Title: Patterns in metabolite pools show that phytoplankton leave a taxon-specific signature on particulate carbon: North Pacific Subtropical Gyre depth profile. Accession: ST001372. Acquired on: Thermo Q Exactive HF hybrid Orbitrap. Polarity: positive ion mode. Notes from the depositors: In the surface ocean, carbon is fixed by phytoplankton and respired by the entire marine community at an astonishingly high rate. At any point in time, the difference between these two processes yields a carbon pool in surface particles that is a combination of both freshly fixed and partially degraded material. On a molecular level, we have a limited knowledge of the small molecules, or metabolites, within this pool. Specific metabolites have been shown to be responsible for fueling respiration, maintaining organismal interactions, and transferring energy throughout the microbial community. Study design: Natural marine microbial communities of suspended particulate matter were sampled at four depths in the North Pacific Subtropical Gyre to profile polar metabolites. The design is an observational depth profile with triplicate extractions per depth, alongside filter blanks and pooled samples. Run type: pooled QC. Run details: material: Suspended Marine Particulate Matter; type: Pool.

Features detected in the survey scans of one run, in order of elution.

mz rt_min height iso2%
111.044 6.74 3.2e5 -
110.060 6.74 1.8e5 -
96.045 6.74 1.3e5 -
126.055 6.74 9.5e4 -
99.045 6.74 8.9e4 -
129.055 6.74 6.7e4 -
231.116 6.74 5.7e4 -
183.989 6.74 5.5e4 -
109.029 6.74 5.5e4 -
192.062 6.74 5.3e4 -
123.046 6.74 4.0e4 -
111.021 6.76 2.7e5 -
153.128 6.77 3.8e4 -
442.338 6.78 8.2e4 -
425.311 6.78 5.2e4 -
156.991 6.79 1.2e5 -
188.564 6.81 9.2e4 -
363.181 6.81 5.5e4 -
291.159 6.82 7.3e4 -
307.118 6.82 2.5e5 -
111.021 6.84 2.7e5 -
188.564 6.84 9.8e4 -
302.212 6.88 1.4e5 -
134.090 6.88 6.3e4 -
111.044 6.89 2.9e5 -
109.029 6.89 1.5e5 -
115.039 6.89 1.1e5 -
134.091 6.89 9.0e4 -
133.084 6.89 8.0e4 -
137.065 6.89 6.1e4 -
156.991 6.90 1.3e5 -
301.179 6.90 4.4e4 -
216.095 6.91 5.8e4 -
195.123 6.91 5.1e5 -
141.047 6.91 3.9e5 -
99.045 6.91 1.4e5 -
126.055 6.91 1.2e5 -
129.055 6.91 1.1e5 -
96.045 6.91 1.1e5 -
130.087 6.91 1.0e5 -
110.061 6.91 1.0e5 -
145.050 6.91 9.0e4 -
168.066 6.91 5.7e4 -
112.040 6.91 5.0e4 -
104.071 6.91 4.6e4 -
340.260 6.92 5.5e4 -
605.298 6.92 4.7e4 -
342.228 6.92 4.3e4 -
261.110 6.94 8.6e4 -
318.264 6.94 4.9e4 -
245.136 6.95 6.8e4 -
227.128 6.95 3.8e4 -
111.021 6.96 3.1e5 -
156.991 6.96 1.3e5 -
123.046 6.96 4.2e4 -
396.802 6.96 3.3e5 -
109.029 6.98 4.0e5 -
99.045 6.98 3.5e5 -
129.055 6.98 2.4e5 -
115.039 6.98 2.1e5 -
145.050 6.98 1.5e5 -
125.060 6.98 5.0e4 -
113.024 6.98 7.6e4 -
156.984 6.99 1.1e5 -
111.044 7.01 5.7e5 -
110.060 7.01 1.6e5 -
96.045 7.01 1.2e5 -
126.055 7.01 1.0e5 -
113.024 7.01 9.3e4 -
112.040 7.01 5.9e4 -
112.076 7.01 4.2e4 -
241.104 7.01 3.3e5 28
338.091 7.02 1.2e5 -
192.139 7.02 7.9e4 -
148.106 7.02 7.4e4 -
147.100 7.02 5.2e4 -
342.228 7.03 4.4e4 -
373.128 7.03 4.0e4 -
111.021 7.06 2.4e5 -
261.110 7.06 1.5e5 -
245.136 7.06 1.0e5 -
239.128 7.06 6.6e4 -
456.275 7.08 4.1e5 5
111.044 7.08 1.8e5 -
163.076 7.08 1.0e5 -
156.991 7.08 1.2e5 -
111.021 7.10 2.5e5 -
419.207 7.10 5.3e4 -
407.207 7.11 5.1e4 -
199.988 7.13 4.5e5 -
148.106 7.13 8.4e4 -
225.055 7.13 3.9e4 -
111.021 7.13 2.6e5 -
173.079 7.13 7.9e4 -
223.138 7.13 5.4e4 -
217.105 7.14 8.6e4 -
188.564 7.15 9.4e4 -
316.227 7.15 4.1e4 -
291.196 7.15 3.8e4 -
110.060 7.16 3.3e5 -
96.045 7.16 2.4e5 -
113.060 7.16 2.1e5 -
130.087 7.16 1.6e5 -
129.055 7.16 1.5e5 -
99.045 7.16 1.4e5 -
126.055 7.16 1.4e5 -
109.029 7.16 1.3e5 -
113.024 7.16 1.2e5 -
98.061 7.16 7.3e4 -
115.039 7.16 7.2e4 -
112.076 7.16 6.8e4 -
124.076 7.16 6.0e4 -
125.060 7.16 5.5e4 -
168.066 7.16 5.2e4 -
128.071 7.16 5.2e4 -
105.044 7.16 5.0e4 -
171.006 7.16 4.7e4 -
315.158 7.16 4.1e4 -
140.071 7.16 4.0e4 -
141.047 7.16 4.7e5 -
123.056 7.16 2.9e5 -
168.016 7.16 1.2e5 -
145.050 7.16 1.2e5 -
124.040 7.16 1.1e5 -
192.062 7.16 5.8e4 -
183.989 7.16 5.6e4 -
114.055 7.16 4.1e4 -
156.991 7.18 1.2e5 -
196.170 7.18 1.1e5 -
216.096 7.18 6.0e4 -
318.264 7.18 3.8e4 -
637.308 7.18 1.3e5 -
453.344 7.19 8.7e4 -
212.165 7.21 3.6e5 -
111.021 7.21 2.7e5 -
230.175 7.21 2.4e5 -
275.233 7.21 5.6e4 -
252.157 7.21 4.9e4 -
184.170 7.21 4.0e4 -
217.144 7.22 4.1e4 -
111.541 7.23 9.3e4 -
157.029 7.23 6.4e4 -
412.291 7.23 4.3e4 -
209.060 7.23 4.5e4 -
111.044 7.24 5.3e5 -
99.045 7.24 3.0e5 -
113.060 7.24 2.5e5 -
158.154 7.24 2.4e5 -
110.060 7.24 1.8e5 -
129.055 7.24 1.8e5 -
130.087 7.24 1.6e5 -
126.055 7.24 1.3e5 -
96.045 7.24 1.3e5 -
115.039 7.24 1.0e5 -
168.066 7.24 9.6e4 -
109.029 7.24 8.9e4 -
113.024 7.24 7.1e4 -
181.122 7.24 5.3e4 -
141.055 7.24 4.7e4 -
199.133 7.24 4.3e4 -
419.207 7.25 5.7e4 -
401.196 7.26 5.3e4 -
123.046 7.26 4.0e4 -
127.039 7.27 5.2e5 -
96.045 7.27 1.3e5 -
110.060 7.27 1.1e5 -
287.141 7.27 6.2e4 -
199.988 7.28 4.3e5 -
111.021 7.29 2.8e5 -
188.564 7.29 9.0e4 -
156.991 7.29 1.2e5 -
151.035 7.31 2.9e5 12
118.123 7.31 5.4e4 -
263.128 7.31 4.8e4 -
100.076 7.31 4.1e5 -
99.045 7.31 3.9e5 -
110.060 7.31 3.5e5 -
129.055 7.31 3.5e5 -
130.087 7.31 3.2e5 -
115.039 7.31 2.9e5 -
127.050 7.31 2.9e5 -
113.060 7.31 2.9e5 -
126.055 7.31 2.8e5 -
96.045 7.31 2.8e5 -
123.056 7.31 2.6e5 -
109.029 7.31 2.0e5 -
168.066 7.31 1.8e5 -
112.040 7.31 1.7e5 -
145.050 7.31 1.5e5 -
102.055 7.31 1.1e5 -
124.040 7.31 1.1e5 -
113.024 7.31 1.1e5 -
98.061 7.31 1.0e5 -
128.071 7.31 8.3e4 -
112.076 7.31 7.9e4 -
114.055 7.31 7.5e4 -
140.071 7.31 6.4e4 -
154.086 7.31 5.4e4 -
104.071 7.31 5.1e4 -
113.071 7.31 5.0e4 -
101.060 7.31 5.0e4 -
170.081 7.31 4.8e4 -
125.071 7.31 4.8e4 -
118.087 7.31 4.7e4 -
144.066 7.31 4.6e4 -
186.076 7.31 4.4e4 -
142.086 7.31 4.4e4 -
125.060 7.31 4.4e4 -
138.055 7.31 4.0e4 -
132.102 7.31 3.9e4 -
143.070 7.31 3.9e4 -
199.988 7.32 4.3e5 -
143.034 7.32 2.2e5 -
342.264 7.32 1.2e5 -
421.223 7.32 9.5e4 -
403.212 7.32 6.1e4 -
183.989 7.32 4.8e4 -
315.265 7.33 6.5e4 -
216.096 7.34 5.1e4 -
111.044 7.36 2.2e5 -
109.029 7.36 2.1e5 -
113.024 7.36 8.6e4 -
129.055 7.36 7.7e4 -
191.107 7.36 5.4e4 -
111.021 7.36 2.6e5 -
115.039 7.36 6.6e4 -
223.064 7.36 4.6e4 -
151.097 7.37 1.5e5 -
183.989 7.37 4.9e4 -
539.286 7.38 6.5e4 -
323.186 7.38 4.7e4 -
509.886 7.38 3.9e4 -
561.268 7.38 3.9e4 -
123.049 7.38 2.6e5 -
216.196 7.38 7.6e4 -
328.106 7.39 1.3e5 -
223.097 7.40 5.4e4 -
156.991 7.41 1.2e5 -
185.154 7.41 4.7e4 -
123.046 7.42 4.1e4 -
500.380 7.43 6.9e4 -
199.988 7.43 3.9e5 -
127.039 7.43 2.5e5 -
104.071 7.43 4.2e4 -
483.353 7.44 4.0e4 -
111.021 7.47 2.4e5 -
316.228 7.47 6.2e4 -
207.552 7.49 6.6e4 -
199.566 7.50 1.8e5 -
220.079 7.50 1.4e5 -
300.106 7.50 5.4e4 -
110.061 7.50 2.8e5 -
123.056 7.50 2.8e5 -
130.087 7.50 2.7e5 -
96.045 7.50 2.6e5 -
113.060 7.50 2.4e5 -
126.055 7.50 2.2e5 -
223.163 7.50 2.1e5 -
151.097 7.50 2.1e5 -
260.114 7.50 1.5e5 -
102.055 7.50 1.4e5 -
156.991 7.50 1.1e5 -
113.024 7.50 1.1e5 -
168.066 7.50 1.1e5 -
124.040 7.50 1.0e5 -
98.061 7.50 1.0e5 -
201.131 7.50 9.9e4 -
183.140 7.50 9.5e4 -
128.071 7.50 8.7e4 -
112.076 7.50 7.9e4 -
104.071 7.50 7.4e4 -
181.102 7.50 7.3e4 -
140.071 7.50 6.5e4 -
103.051 7.50 6.2e4 -
118.087 7.50 6.1e4 -
114.055 7.50 6.1e4 -
186.076 7.50 5.7e4 -
112.051 7.50 5.5e4 -
183.989 7.50 5.0e4 -
132.102 7.50 4.9e4 -
139.076 7.50 4.7e4 -
185.024 7.50 4.4e4 -
183.136 7.50 4.0e4 -
113.035 7.50 3.8e4 -
286.157 7.51 8.1e4 -
99.045 7.52 3.2e5 -
109.029 7.52 2.8e5 -
129.055 7.52 2.8e5 -
145.050 7.52 2.4e5 -
115.039 7.52 2.1e5 -
125.060 7.52 4.3e4 -
156.991 7.55 1.3e5 -
198.011 7.56 2.3e5 -
216.096 7.56 5.2e4 -
246.243 7.56 3.8e4 -
111.021 7.57 2.5e5 -
484.270 7.57 1.1e5 -
209.118 7.58 1.3e5 -
200.008 7.58 6.6e4 -
551.271 7.59 2.4e5 5
191.107 7.59 1.2e5 -
163.112 7.59 9.6e4 -
596.329 7.59 5.5e4 -
199.988 7.60 4.0e5 -
111.021 7.60 2.7e5 -
188.564 7.60 9.5e4 -
183.989 7.62 4.7e4 -
267.159 7.64 5.2e4 -
156.991 7.65 1.3e5 -
123.046 7.65 4.4e4 -
417.228 7.69 4.2e5 4
353.212 7.69 1.7e5 -
371.222 7.69 1.5e5 -
399.217 7.69 1.0e5 -
269.118 7.69 5.1e4 -
373.238 7.69 3.9e4 -
302.233 7.71 4.9e4 -
188.564 7.71 2.0e5 -
156.991 7.71 1.1e5 -
111.021 7.72 2.6e5 -
127.039 7.73 3.0e5 -
316.228 7.73 9.4e4 -
216.096 7.73 5.7e4 -
115.039 7.73 4.2e4 -
278.027 7.74 3.8e5 4
294.000 7.74 1.5e5 -
339.069 7.74 1.1e5 -
370.067 7.74 8.5e4 36
253.577 7.74 4.2e4 -
275.088 7.74 3.9e4 -
208.575 7.74 4.4e5 -
274.090 7.74 3.7e5 -
319.054 7.74 2.1e5 5
180.073 7.74 1.2e5 -
156.991 7.74 1.1e5 -
167.549 7.74 1.1e5 -
189.060 7.74 1.0e5 -
450.249 7.74 1.0e5 -
176.554 7.74 7.2e4 -
195.550 7.74 6.3e4 -
415.212 7.74 5.5e4 -
282.076 7.74 4.8e4 -
190.058 7.74 4.2e4 -
433.223 7.75 1.1e5 -
217.089 7.76 7.4e4 -
216.096 7.76 6.0e4 -
289.144 7.76 1.3e5 -
111.021 7.77 2.9e5 -
382.244 7.77 5.5e4 -
123.046 7.77 4.0e4 -
104.031 7.78 1.4e5 -
199.988 7.79 4.0e5 -
127.039 7.79 2.4e5 -
589.303 7.79 6.2e4 -
102.533 7.79 8.7e4 -
123.046 7.79 4.2e4 -
195.123 7.81 2.5e5 -
113.060 7.81 2.1e5 -
231.116 7.81 7.1e4 -
183.989 7.81 4.6e4 -
309.131 7.81 3.4e5 -
304.176 7.81 1.4e5 -
293.157 7.81 8.7e4 -
251.201 7.81 7.4e4 -
332.207 7.81 7.0e4 -
269.211 7.81 4.6e4 -
195.123 7.82 1.8e5 -
216.096 7.84 5.1e4 -
225.055 7.84 6.4e4 -
102.536 7.86 5.0e5 -
123.046 7.87 4.4e4 -
111.021 7.88 2.6e5 -
349.201 7.88 4.8e4 -
205.123 7.88 3.8e4 -
433.223 7.89 6.0e4 -
300.217 7.91 1.3e5 -
322.243 7.91 7.1e4 -
195.138 7.91 4.9e4 -
255.159 7.91 5.1e5 -
272.186 7.91 7.3e4 -
375.291 7.91 4.0e4 -
314.233 7.91 3.8e4 -
260.122 7.92 4.6e4 -
398.291 7.92 4.6e4 -
353.158 7.93 1.3e5 -
348.202 7.93 1.2e5 -
335.222 7.93 6.5e4 -
221.117 7.93 4.2e4 -
289.249 7.93 2.4e5 -
266.173 7.93 1.9e5 -
198.186 7.93 1.9e5 -
250.199 7.93 9.0e4 -
180.175 7.93 7.2e4 -
375.215 7.93 7.0e4 -
317.212 7.94 2.1e5 -
370.259 7.94 1.0e5 -
299.201 7.94 1.0e5 -
470.333 7.94 7.0e4 -
197.020 7.94 4.0e4 -
358.175 7.95 1.3e5 -
